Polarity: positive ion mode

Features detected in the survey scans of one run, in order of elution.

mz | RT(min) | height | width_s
994.276 | 5.36 | 2.2e1 | 5
393.180 | 5.37 | 8.7e1 | 5
133.100 | 5.37 | 5.6e1 | 5
653.163 | 5.37 | 4.2e1 | 4
815.186 | 5.39 | 5.3e1 | 7
185.112 | 5.40 | 1.9e1 | 4
115.963 | 5.40 | 1.6e1 | 6
502.168 | 5.40 | 6.2e1 | 3
141.955 | 5.44 | 3.4e1 | 21
261.071 | 5.45 | 3.4e1 | 4
685.185 | 5.45 | 2.3e1 | 5
186.956 | 5.46 | 3.9e1 | 11
491.109 | 5.47 | 4.5e1 | 8
479.129 | 5.47 | 1.9e1 | 3
711.180 | 5.48 | 8.8e1 | 6
111.016 | 5.48 | 4.5e1 | 37
112.014 | 5.48 | 1.8e1 | 5
772.201 | 5.50 | 4.6e1 | 4
509.131 | 5.51 | 4.5e1 | 4
829.181 | 5.51 | 3.0e1 | 5
491.198 | 5.52 | 8.0e1 | 3
963.264 | 5.52 | 6.8e1 | 3
775.172 | 5.52 | 6.7e1 | 4
790.135 | 5.52 | 5.2e1 | 4
763.178 | 5.52 | 1.9e1 | 3
331.074 | 5.53 | 8.5e1 | 6
736.202 | 5.53 | 7.0e1 | 5
1455.422 | 5.53 | 6.5e1 | 4
1251.325 | 5.53 | 3.7e1 | 3
641.160 | 5.53 | 3.6e1 | 3
396.067 | 5.53 | 2.2e1 | 5
1377.429 | 5.53 | 1.8e1 | 4
671.181 | 5.54 | 7.6e1 | 4
764.672 | 5.54 | 4.4e1 | 4
964.243 | 5.54 | 3.6e1 | 5
835.224 | 5.54 | 3.4e1 | 4
492.122 | 5.54 | 2.6e1 | 4
1497.432 | 5.54 | 1.9e1 | 4
1490.477 | 5.54 | 1.7e1 | 4
721.838 | 5.55 | 2.3e1 | 3
177.053 | 5.56 | 4.5e1 | 8
397.067 | 5.56 | 2.2e1 | 4
317.244 | 5.56 | 6.6e1 | 4
285.163 | 5.59 | 2.0e1 | 3
128.950 | 5.60 | 6.0e1 | 55
113.962 | 5.60 | 5.7e1 | 33
683.197 | 5.60 | 1.6e1 | 5
596.281 | 5.60 | 1.5e1 | 4
112.014 | 5.61 | 2.1e1 | 20
186.954 | 5.61 | 4.3e1 | 9
497.194 | 5.61 | 3.6e1 | 5
681.173 | 5.62 | 1.6e1 | 7
867.260 | 5.65 | 1.6e1 | 2
599.296 | 5.66 | 1.6e1 | 5
997.301 | 5.67 | 1.6e1 | 4
429.108 | 5.67 | 6.5e1 | 3
111.977 | 5.69 | 2.2e1 | 5
804.214 | 5.70 | 2.3e1 | 4
141.957 | 5.71 | 3.9e1 | 9
110.016 | 5.71 | 2.0e1 | 3
611.111 | 5.72 | 1.6e1 | 5
677.366 | 5.73 | 2.4e1 | 5
772.202 | 5.74 | 8.5e1 | 5
549.114 | 5.77 | 5.9e1 | 5
461.198 | 5.77 | 2.9e1 | 5
213.147 | 5.78 | 5.3e1 | 5
207.069 | 5.78 | 1.9e1 | 5
112.953 | 5.78 | 1.7e1 | 6
130.965 | 5.78 | 5.4e1 | 17
1126.306 | 5.81 | 2.4e1 | 4
747.208 | 5.81 | 2.3e1 | 5
746.198 | 5.83 | 6.5e1 | 4
805.195 | 5.84 | 5.7e1 | 6
113.962 | 5.86 | 6.6e1 | 14
111.982 | 5.86 | 1.8e1 | 8
177.051 | 5.87 | 1.6e1 | 6
508.154 | 5.88 | 8.1e1 | 5
831.214 | 5.89 | 5.8e1 | 2
727.174 | 5.89 | 3.3e1 | 5
121.026 | 5.90 | 5.4e1 | 4
233.980 | 5.91 | 3.2e1 | 4
111.016 | 5.92 | 5.0e1 | 26
689.200 | 5.92 | 4.3e1 | 4
110.015 | 5.94 | 2.1e1 | 23
112.011 | 5.96 | 2.8e1 | 8
801.207 | 5.97 | 2.2e1 | 7
1469.447 | 5.97 | 2.2e1 | 3
186.957 | 5.98 | 3.2e1 | 12
1466.437 | 5.98 | 1.7e1 | 5
211.132 | 5.99 | 5.5e1 | 2
1023.228 | 5.99 | 1.6e1 | 4
113.964 | 6.00 | 5.6e1 | 7
570.334 | 6.00 | 2.0e1 | 9
631.152 | 6.03 | 7.2e1 | 6
111.980 | 6.03 | 2.7e1 | 18
115.964 | 6.03 | 1.6e1 | 11
639.330 | 6.04 | 3.8e1 | 3
653.135 | 6.04 | 2.2e1 | 6
130.964 | 6.05 | 6.0e1 | 34
797.188 | 6.05 | 2.9e1 | 2
100.504 | 6.05 | 1.5e1 | 5
727.172 | 6.05 | 7.0e1 | 5
701.201 | 6.05 | 3.8e1 | 4
820.391 | 6.05 | 3.3e1 | 5
657.332 | 6.05 | 2.6e1 | 5
837.398 | 6.05 | 2.6e1 | 6
301.247 | 6.06 | 5.1e1 | 5
157.998 | 6.06 | 1.7e1 | 8
821.364 | 6.06 | 1.6e1 | 5
481.307 | 6.07 | 6.3e1 | 6
659.187 | 6.08 | 7.5e1 | 5
671.183 | 6.08 | 5.9e1 | 6
331.075 | 6.09 | 3.3e1 | 4
579.117 | 6.10 | 2.8e1 | 3
113.961 | 6.11 | 6.0e1 | 6
112.014 | 6.11 | 2.8e1 | 18
128.948 | 6.12 | 5.6e1 | 5
141.955 | 6.13 | 3.5e1 | 8
711.185 | 6.13 | 3.0e1 | 4
325.103 | 6.13 | 2.9e1 | 4
186.958 | 6.15 | 3.8e1 | 5
821.215 | 6.17 | 2.8e1 | 4
154.984 | 6.17 | 1.6e1 | 4
186.954 | 6.18 | 4.5e1 | 14
442.261 | 6.21 | 3.5e1 | 3
823.322 | 6.21 | 3.3e1 | 4
115.962 | 6.21 | 1.7e1 | 6
1461.606 | 6.22 | 3.3e1 | 4
141.954 | 6.22 | 3.1e1 | 4
659.179 | 6.22 | 3.0e1 | 3
803.198 | 6.24 | 1.8e1 | 6
711.165 | 6.26 | 2.7e1 | 3
643.157 | 6.26 | 2.6e1 | 3
331.074 | 6.27 | 5.4e1 | 3
509.135 | 6.27 | 4.9e1 | 6
161.130 | 6.30 | 5.7e1 | 6
197.149 | 6.30 | 4.8e1 | 6
643.358 | 6.31 | 8.0e1 | 7
690.208 | 6.31 | 6.0e1 | 2
215.162 | 6.31 | 3.1e1 | 5
691.200 | 6.31 | 2.6e1 | 5
895.247 | 6.31 | 1.5e1 | 7
283.237 | 6.32 | 7.0e1 | 5
437.283 | 6.32 | 4.6e1 | 7
186.951 | 6.32 | 4.1e1 | 4
275.234 | 6.32 | 2.4e1 | 5
413.140 | 6.32 | 2.3e1 | 4
644.372 | 6.33 | 3.3e1 | 6
1091.508 | 6.33 | 1.9e1 | 5
712.281 | 6.33 | 1.5e1 | 3
431.126 | 6.33 | 6.2e1 | 6
661.368 | 6.33 | 1.8e1 | 4
394.244 | 6.34 | 2.6e1 | 4
438.284 | 6.34 | 2.0e1 | 6
457.111 | 6.35 | 4.0e1 | 3
807.347 | 6.35 | 2.7e1 | 4
979.277 | 6.37 | 2.5e1 | 6
447.213 | 6.38 | 1.6e1 | 5
110.017 | 6.39 | 1.9e1 | 8
730.187 | 6.44 | 5.0e1 | 4
166.085 | 6.46 | 2.2e1 | 3
157.996 | 6.47 | 2.0e1 | 4
112.954 | 6.47 | 1.6e1 | 5
128.951 | 6.48 | 6.4e1 | 23
130.966 | 6.48 | 5.9e1 | 4
315.231 | 6.49 | 2.3e1 | 5
823.324 | 6.50 | 6.3e1 | 6
154.990 | 6.50 | 1.5e1 | 4
805.311 | 6.51 | 2.0e1 | 4
699.178 | 6.53 | 3.7e1 | 6
171.990 | 6.55 | 1.6e1 | 12
112.957 | 6.55 | 2.1e1 | 6
128.951 | 6.58 | 6.1e1 | 5
549.293 | 6.60 | 6.8e1 | 3
800.277 | 6.60 | 4.2e1 | 8
563.255 | 6.60 | 4.9e1 | 3
271.205 | 6.60 | 2.5e1 | 3
315.230 | 6.61 | 3.8e1 | 5
169.976 | 6.61 | 1.6e1 | 13
112.012 | 6.62 | 2.5e1 | 7
301.252 | 6.67 | 2.7e1 | 5
100.504 | 6.69 | 1.5e1 | 6
111.983 | 6.71 | 2.4e1 | 10
115.963 | 6.71 | 1.9e1 | 7
186.957 | 6.72 | 5.7e1 | 3
169.978 | 6.72 | 1.9e1 | 3
130.965 | 6.74 | 6.8e1 | 16
113.962 | 6.75 | 6.3e1 | 43
145.926 | 6.76 | 1.9e1 | 6
785.419 | 6.78 | 1.5e1 | 6
115.965 | 6.80 | 1.9e1 | 3
141.957 | 6.81 | 4.0e1 | 23
1461.892 | 6.82 | 1.7e1 | 4
130.964 | 6.84 | 6.3e1 | 6
100.506 | 6.85 | 1.6e1 | 3
110.017 | 6.87 | 2.3e1 | 29
169.978 | 6.87 | 1.6e1 | 5
847.222 | 6.93 | 1.7e1 | 4
111.981 | 6.94 | 2.3e1 | 6
113.963 | 6.95 | 6.5e1 | 46
